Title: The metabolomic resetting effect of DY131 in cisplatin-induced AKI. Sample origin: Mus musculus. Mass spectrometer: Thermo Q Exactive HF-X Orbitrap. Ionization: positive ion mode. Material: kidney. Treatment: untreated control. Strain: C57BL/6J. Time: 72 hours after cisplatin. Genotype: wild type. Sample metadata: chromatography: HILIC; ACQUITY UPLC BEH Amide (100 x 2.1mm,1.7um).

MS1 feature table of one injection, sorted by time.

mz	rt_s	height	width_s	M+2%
330.2	668	5.4e3	9	-
224.2	669	1.9e4	16	-
408.2	669	1.7e4	40	-
323.2	669	7.3e3	20	-
612.2	669	7.1e3	24	-
194.2	670	1.3e5	9	-
81.0	670	8.6e3	16	-
85.1	672	2.5e4	10	-
233.9	672	6.2e3	15	-
216.1	672	6.2e3	26	-
439.2	672	5.9e3	9	-
187.1	673	5.3e4	5	-
161.1	673	1.2e4	49	-
257.3	673	1.2e4	11	-
251.2	673	6.2e3	17	-
142.1	674	8.6e4	5	-
222.1	674	3.3e4	18	-
338.1	674	1.2e4	36	-
685.2	674	8.1e3	40	-
313.2	674	7.4e3	10	-
212.2	675	1.4e5	52	-
113.1	675	7.5e4	26	-
121.1	675	1.5e4	33	-
214.1	675	8.5e3	49	-
141.1	676	3.9e4	48	-
224.2	676	2.3e4	6	-
76.0	676	8.4e3	16	-
536.2	677	2.5e4	72	-
198.2	677	1.8e4	13	-
260.2	677	8.2e3	15	-
226.2	678	1.6e5	4	-
187.1	678	5.4e4	17	-
213.2	678	1.7e4	8	-
812.5	678	7.2e3	12	-
433.3	678	6.3e3	5	-
208.2	679	1.9e5	8	-
83.1	679	1.9e5	60	-
236.1	679	3.3e4	19	-
113.1	680	8.5e4	8	-
174.1	680	3.0e4	38	-
248.1	680	7.9e3	9	-
194.2	681	1.2e5	11	-
124.1	681	7.4e4	29	-
191.1	681	2.2e4	15	-
224.2	681	2.0e4	5	-
203.0	681	7.6e3	25	-
282.2	681	7.3e3	11	-
307.1	681	6.6e3	17	-
766.5	681	5.7e3	10	-
104.1	682	2.8e5	23	-
241.1	682	1.1e4	17	-
75.1	682	8.9e3	25	-
137.0	683	2.3e5	31	-
108.1	683	5.1e4	40	-
182.1	683	3.2e4	23	-
217.1	683	8.2e3	29	-
176.1	684	8.7e3	15	-
381.2	684	8.4e3	13	-
304.1	684	6.6e3	14	-
95.1	685	4.8e4	6	-
297.1	685	1.3e4	26	-
417.2	686	7.4e3	13	-
142.1	687	9.5e4	42	-
225.1	687	1.7e4	20	-
197.1	687	1.4e4	33	-
302.1	687	7.3e3	21	-
432.2	688	1.2e4	41	-
347.1	688	7.0e3	10	-
208.2	689	1.9e5	7	-
74.1	689	1.3e5	24	-
226.2	689	1.2e5	13	-
80.0	689	4.3e4	26	-
85.1	689	3.2e4	17	-
200.1	689	1.6e4	23	-
241.1	689	1.3e4	11	-
759.6	689	1.0e4	29	-
137.0	690	2.4e5	7	-
95.1	690	4.9e4	5	-
76.0	690	4.4e3	7	-
288.3	691	1.9e5	13	-
236.1	691	3.5e4	17	-
229.1	691	9.8e3	62	-
190.1	691	7.6e3	49	-
201.1	691	7.1e3	31	-
256.3	692	7.8e4	21	-
106.1	692	2.8e4	19	-
768.6	692	1.1e4	39	-
368.2	692	9.1e3	42	-
279.2	693	7.4e3	8	-
124.1	694	7.3e4	9	-
187.1	694	4.7e4	4	-
295.1	694	8.1e3	31	-
137.0	695	2.4e5	9	-
223.1	695	7.4e3	24	-
232.1	696	9.0e3	6	-
85.1	697	2.8e4	9	-
213.2	697	2.2e4	15	-
75.1	697	1.2e4	8	-
208.2	698	1.9e5	13	-
194.2	698	1.3e5	20	-
